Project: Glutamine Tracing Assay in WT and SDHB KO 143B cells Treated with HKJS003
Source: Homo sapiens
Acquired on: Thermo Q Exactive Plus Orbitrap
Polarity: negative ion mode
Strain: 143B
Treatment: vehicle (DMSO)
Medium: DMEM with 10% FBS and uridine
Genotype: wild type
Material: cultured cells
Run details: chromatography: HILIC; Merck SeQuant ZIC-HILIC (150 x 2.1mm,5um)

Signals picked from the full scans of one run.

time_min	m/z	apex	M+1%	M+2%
7.53	156.911	8.1e4	-	-
7.53	389.020	7.7e4	16	-
7.53	169.051	7.6e4	-	-
7.53	155.070	7.2e4	-	-
7.53	441.001	7.1e4	17	-
7.53	132.039	5.6e4	-	-
7.53	188.093	5.5e4	-	-
7.55	174.078	1.2e5	-	-
7.55	151.062	9.7e4	-	-
7.55	205.073	9.5e4	-	-
7.55	200.057	9.4e4	-	-
7.55	159.030	8.0e4	-	-
7.55	236.928	7.5e4	-	-
7.55	218.104	6.4e4	-	-
7.55	132.019	6.4e4	-	-
7.55	199.073	6.2e4	-	-
7.55	98.035	6.1e4	-	-
7.55	371.137	5.8e4	-	-
7.55	288.121	5.5e4	-	-
7.55	234.931	1.5e5	-	-
7.55	267.035	1.2e5	-	-
7.57	251.945	1.1e5	-	-
7.57	362.027	8.6e4	-	-
7.57	277.932	7.2e4	-	-
7.57	311.042	5.7e4	-	-
7.57	278.929	5.6e4	-	-
7.58	370.869	1.1e5	-	-
7.60	180.859	1.8e5	-	-
7.60	206.072	1.1e5	-	-
7.60	200.951	9.0e4	-	-
7.60	253.942	7.7e4	-	-
7.60	320.092	5.2e4	-	-
7.62	286.880	1.8e5	-	-
7.62	196.064	1.4e5	-	-
7.62	178.858	1.1e5	-	-
7.62	110.898	9.9e4	-	-
7.62	148.863	9.3e4	-	-
7.62	348.088	7.8e4	-	-
7.62	302.928	6.8e4	-	-
7.62	209.094	6.3e4	-	-
